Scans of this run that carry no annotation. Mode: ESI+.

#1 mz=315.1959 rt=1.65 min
Intense (over 30%): 139.112; 166.991; 178.943; 180.987; 230.962; 240.988; 253.958; 297.246; 313.212; 313.319. Moderate (10 to 30%): 61.068; 96.037; 101.002; 126.128; 146.008; 147.113; 149.058; 156.942; 162.975; 164.978; 176.965; 186.105; 189.041; 191.175; 197.974; 198.994; 209.970; 213.084; 227.110; 227.914; 233.071; 235.151; 246.144; 254.947; 277.943; 313.157.

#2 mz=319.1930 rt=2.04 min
Intense (over 30%): 162.976; 180.984; 240.988. Moderate (10 to 30%): 160.138; 173.134; 176.013; 198.857; 199.000; 200.990; 204.003; 207.107; 213.127; 222.966; 229.162; 239.096; 239.998; 242.288; 242.982; 256.964; 257.050; 302.826; 317.217. Faint (up to 10%): 107.965; 116.967; 129.055; 184.980; 188.128; 248.984; 250.084; 259.993; 264.088; 269.916; 275.050; 275.932; 277.046; 299.882.

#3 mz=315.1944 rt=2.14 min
Intense (over 30%): 101.006; 120.039; 150.061; 156.096; 156.887; 162.972; 178.942; 180.982; 187.146; 195.907; 196.961; 198.890; 201.024; 209.105; 210.896; 226.942; 232.892; 235.002; 237.970; 240.992; 242.003; 253.011; 256.962; 257.983; 274.163; 274.852; 277.243; 279.162; 281.247; 295.234; 301.135; 308.973; 313.040; 313.210. Moderate (10 to 30%): 232.959; 286.276.

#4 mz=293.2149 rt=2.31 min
Intense (over 30%): 160.133. Moderate (10 to 30%): 193.051; 220.220; 250.057; 260.055; 273.220; 291.197. Faint (up to 10%): 102.095; 132.902; 142.122; 145.019; 154.910; 182.880; 191.972; 203.103; 210.911; 216.978; 218.978; 227.956; 232.925; 243.939; 247.129; 247.940; 254.149; 274.233; 291.150; 291.232.

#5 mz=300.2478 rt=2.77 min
Intense (over 30%): 133.082; 135.091; 139.110; 140.148; 149.063; 171.142; 179.956; 191.145; 192.145; 205.119; 214.061; 219.061; 219.106; 223.091; 223.945; 224.210; 235.165; 239.089; 239.228; 240.985; 257.252; 258.252; 259.002; 263.733; 264.236; 265.148; 272.065; 275.258; 297.098; 298.121; 298.313.

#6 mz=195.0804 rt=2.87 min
Intense (over 30%): 105.072; 109.062; 121.063; 121.103; 122.056; 125.062; 132.976; 134.959; 135.079; 135.121; 137.046; 139.038; 139.110; 145.100; 147.036; 148.025; 149.029; 149.096; 150.952; 151.952; 154.066; 155.011; 155.964; 156.967; 160.069; 161.097; 165.096; 166.049; 171.053; 179.109. Moderate (10 to 30%): 111.119; 113.940; 124.019; 133.097; 161.131; 174.972.

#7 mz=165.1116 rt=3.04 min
Intense (over 30%): 93.989; 95.050; 95.088; 96.053; 109.066; 117.960; 119.085; 121.101; 123.118; 125.011; 136.020; 137.004; 137.141; 147.046; 147.116; 147.981; 148.996; 152.057; 154.074. Moderate (10 to 30%): 145.111; 147.157; 163.116.

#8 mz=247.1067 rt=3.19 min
Intense (over 30%): 153.092; 165.127; 191.063; 201.077; 203.102; 204.109; 245.097. Moderate (10 to 30%): 105.072; 119.091; 121.058; 140.987; 141.075; 142.036; 143.086; 162.095; 168.985; 189.126; 193.051; 203.144; 205.112; 206.075; 206.103; 209.120; 210.036; 217.159; 229.033; 229.118; 229.153; 231.092; 245.137.

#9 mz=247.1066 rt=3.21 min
Intense (over 30%): 44.974; 98.055; 105.068; 125.000; 143.082; 144.961; 147.082; 147.123; 159.069; 160.085; 162.075; 162.976; 165.127; 175.138; 179.068; 182.125; 184.096; 184.964; 186.065; 201.083; 202.134; 203.102; 203.143; 204.108; 204.971; 205.122; 216.070; 220.081; 231.138; 237.106; 244.259; 245.150. Moderate (10 to 30%): 95.862; 153.038; 222.114; 245.096.

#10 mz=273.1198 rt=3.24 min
Intense (over 30%): 271.189. Moderate (10 to 30%): 91.055; 117.938; 127.076; 141.065; 157.062; 157.097; 159.114; 174.946; 175.117; 177.983; 180.076; 181.122; 183.058; 187.068; 192.124; 193.123; 203.058; 205.091; 207.102; 208.080; 212.104; 212.933; 214.056; 225.114; 227.068; 231.101; 232.177; 241.131; 245.106; 246.079; 248.122; 251.115; 255.151; 256.116; 257.264.

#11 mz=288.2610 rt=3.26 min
Intense (over 30%): 95.069; 106.029; 120.101; 134.121; 139.113; 139.136; 140.103; 145.125; 146.003; 152.947; 163.072; 170.954; 175.077; 181.121; 189.049; 198.094; 204.111; 208.103; 209.080; 209.123; 215.143; 221.110; 229.082; 237.103; 245.104; 245.153; 247.129; 248.136; 249.090; 255.063; 261.115; 270.161; 275.272; 286.114; 286.272; 286.309.

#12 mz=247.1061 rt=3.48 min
Intense (over 30%): 136.980; 173.066; 175.149; 203.102; 203.146; 225.150; 226.104; 228.946; 231.136; 245.079; 245.148. Moderate (10 to 30%): 97.992; 121.099; 134.116; 143.084; 153.055; 165.165; 166.967; 167.004; 167.053; 168.913; 173.113; 186.926; 201.126; 201.866; 203.915; 204.106; 218.167; 225.093; 226.056; 245.184.

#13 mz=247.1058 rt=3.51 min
Intense (over 30%): 109.100; 123.118; 139.111; 140.150; 145.101; 152.038; 155.039; 157.104; 162.971; 166.989; 168.918; 175.096; 175.117; 180.986; 183.064; 199.130; 202.897; 204.086; 204.112; 205.094; 206.095; 212.107; 219.093; 221.972; 232.141; 240.091; 245.076; 245.101; 245.127; 245.150; 245.192; 245.225. Moderate (10 to 30%): 133.969; 147.085; 187.030; 195.095.

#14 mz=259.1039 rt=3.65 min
Intense (over 30%): 107.081; 124.996; 129.056; 130.089; 133.089; 134.945; 134.997; 135.888; 139.971; 170.116; 174.129; 175.115; 176.040; 177.085; 178.944; 179.961; 181.121; 184.094; 187.071; 187.161; 189.172; 191.179; 196.954; 197.976; 203.064; 209.107; 215.179; 223.148; 224.083; 225.091; 227.102; 232.095; 233.149; 251.953; 257.108; 257.152.

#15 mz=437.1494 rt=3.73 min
Intense (over 30%): 173.090; 183.031; 185.089; 187.158; 194.118; 238.134; 239.176; 263.133; 274.122; 281.025; 303.167; 303.985; 309.328; 312.145; 313.024; 316.159; 326.123; 348.002; 351.184; 355.175; 359.902; 378.928; 384.969; 386.995; 399.234; 400.839; 400.930; 407.488; 414.168; 420.253; 422.179; 433.234; 434.216; 434.286; 435.234; 435.273.

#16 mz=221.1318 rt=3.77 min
Intense (over 30%): 161.134. Moderate (10 to 30%): 104.065; 105.074; 119.091; 121.106; 123.079; 128.949; 129.096; 131.093; 133.104; 134.105; 136.025; 137.096; 139.010; 141.958; 145.105; 146.071; 151.039; 151.076; 153.090; 157.106; 159.115; 161.073; 162.135; 162.977; 165.086; 167.071; 180.143; 180.958; 180.989; 185.084; 186.157; 193.157; 197.974; 203.144. Faint (up to 10%): 136.971.

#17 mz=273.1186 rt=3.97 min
Intense (over 30%): 133.107; 137.034; 141.023; 149.132; 171.116; 199.037; 243.209; 244.120; 271.075; 271.130; 271.190. Moderate (10 to 30%): 101.003; 121.102; 127.033; 131.025; 135.079; 142.131; 143.084; 147.107; 164.943; 173.131; 182.104; 183.115; 189.121; 191.134; 193.121; 210.949; 213.948; 225.093; 233.054; 237.161; 250.123; 253.192; 255.175; 257.188; 271.239.

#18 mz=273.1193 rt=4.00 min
Intense (over 30%): 107.017; 109.067; 109.102; 110.102; 121.104; 135.000; 135.081; 138.105; 139.121; 148.952; 158.963; 171.116; 173.129; 197.138; 203.067; 203.104; 203.148; 211.140; 213.024; 213.170; 214.170; 214.933; 216.143; 217.115; 226.250; 229.154; 230.244; 250.312; 251.030; 251.106; 271.081; 271.130. Moderate (10 to 30%): 127.112; 150.100; 156.091; 159.077.

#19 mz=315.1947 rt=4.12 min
Intense (over 30%): 134.084; 243.157; 313.140; 313.176; 313.212. Moderate (10 to 30%): 101.001; 122.113; 135.114; 156.096; 172.880; 188.068; 190.014; 192.831; 207.053; 209.118; 215.184; 218.961; 223.130; 225.186; 231.138; 233.048; 237.088; 237.146; 244.098; 247.105; 256.920; 257.064; 258.991; 261.219; 266.979; 267.158; 273.101; 277.221; 296.019; 297.167; 311.902.

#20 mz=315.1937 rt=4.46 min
Intense (over 30%): 125.134; 133.063; 138.970; 152.087; 153.127; 158.966; 160.191; 168.981; 199.172; 203.206; 208.100; 208.911; 215.036; 215.185; 217.116; 221.975; 235.174; 239.137; 247.133; 249.971; 250.143; 250.905; 254.165; 257.153; 267.171; 267.213; 273.141; 273.918; 275.042; 283.174; 296.262; 299.202; 300.995; 313.172; 313.210; 313.281.

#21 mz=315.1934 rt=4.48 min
Intense (over 30%): 149.058; 251.201; 313.178; 313.208; 313.233. Moderate (10 to 30%): 117.071; 137.975; 149.076; 158.967; 164.081; 175.157; 179.143; 182.970; 187.112; 221.087; 227.162; 230.884; 231.962; 235.165; 235.232; 236.207; 238.887; 248.975; 249.916; 251.230; 253.196; 258.899; 261.216; 281.018; 287.062; 287.902; 291.174; 295.934; 296.173; 297.065.

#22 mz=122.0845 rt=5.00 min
Intense (over 30%): 103.056; 104.008; 105.068; 106.066; 107.074; 107.110; 108.076; 120.077.

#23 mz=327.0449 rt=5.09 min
Intense (over 30%): 103.076; 120.995; 121.098; 133.109; 139.146; 152.064; 153.072; 168.089; 185.076; 192.950; 215.020; 224.912; 243.903; 252.038; 255.134; 260.917; 285.279; 286.068; 287.906; 295.154; 303.281; 325.164. Moderate (10 to 30%): 246.083; 251.047; 265.178; 267.269; 268.268; 282.274; 284.290; 292.952; 312.335; 325.232.

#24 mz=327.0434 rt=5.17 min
Intense (over 30%): 152.065; 153.070; 166.943; 170.069; 215.027; 228.092; 233.036; 245.069; 251.042; 274.913; 286.284; 312.091; 324.274. Moderate (10 to 30%): 45.941; 103.052; 151.053; 155.056; 157.127; 201.889; 230.110; 249.148; 269.005; 274.049; 280.241; 285.002; 285.277; 308.061; 325.174.

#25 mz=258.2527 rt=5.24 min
Intense (over 30%): 149.020; 198.008; 207.178; 229.158; 234.070; 236.118; 241.070; 242.072; 256.197; 256.257; 256.297. Moderate (10 to 30%): 101.954; 103.078; 105.068; 163.047; 173.080; 179.103; 195.992; 199.999; 200.926; 201.016; 211.893; 213.111; 214.179; 215.202; 238.110; 240.272; 241.274.

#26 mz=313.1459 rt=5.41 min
Intense (over 30%): 127.085; 152.079; 155.106; 161.101; 162.968; 171.035; 177.090; 186.924; 189.077; 198.939; 201.075; 211.976; 219.175; 229.019; 233.972; 236.910; 237.042; 237.989; 243.206; 251.203; 253.262; 259.927; 261.196; 265.097; 271.139; 271.265; 283.184; 289.097; 293.910; 296.958; 297.253; 311.023; 311.153; 311.175; 311.188; 311.255.

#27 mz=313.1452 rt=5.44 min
Intense (over 30%): 111.116; 113.096; 134.022; 136.046; 145.096; 151.070; 151.116; 161.091; 163.154; 165.189; 180.077; 181.125; 183.137; 184.970; 188.011; 197.158; 205.085; 209.947; 218.902; 230.885; 231.108; 251.203; 253.249; 255.894; 262.143; 265.187; 267.200; 267.968; 277.009; 278.903; 286.155; 288.132; 297.308; 311.163; 311.266.

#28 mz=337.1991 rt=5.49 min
Intense (over 30%): 335.219; 335.292. Moderate (10 to 30%): 111.050; 132.089; 133.983; 153.127; 158.024; 171.096; 190.009; 191.143; 203.144; 221.108; 230.878; 233.146; 254.013; 258.282; 259.171; 266.898; 276.980; 277.215; 278.901; 294.238; 300.163; 300.936; 305.076; 311.210; 317.207; 318.222; 334.210; 335.120.

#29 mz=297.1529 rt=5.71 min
Intense (over 30%): 103.075; 114.088; 121.102; 127.074; 137.097; 144.909; 149.027; 158.969; 160.135; 161.101; 162.100; 163.116; 166.930; 193.159; 199.079; 200.111; 220.932; 223.168; 236.901; 247.139; 248.941; 253.002; 253.261; 257.249; 258.245; 258.275; 266.904; 278.229; 279.166; 281.144; 295.143; 295.179.

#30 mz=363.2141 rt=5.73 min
Intense (over 30%): 118.079; 145.100; 150.132; 158.972; 161.086; 167.061; 170.994; 209.103; 226.957; 242.000; 268.274; 273.222; 281.064; 294.172; 294.978; 297.186; 298.077; 299.149; 301.211; 304.925; 307.921; 319.244; 323.207; 325.163; 342.783; 344.214; 345.245; 361.159; 361.239; 361.276.

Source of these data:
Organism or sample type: Cyanobacteria
Instrument: maXis
Study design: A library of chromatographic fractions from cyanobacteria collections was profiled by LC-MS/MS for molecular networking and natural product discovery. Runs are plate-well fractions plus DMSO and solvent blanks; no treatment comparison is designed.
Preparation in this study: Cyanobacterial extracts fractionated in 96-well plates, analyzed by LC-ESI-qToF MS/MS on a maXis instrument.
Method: LC-ESI-qToF MS/MS, maXis
Project: Cyanobacteria
Repository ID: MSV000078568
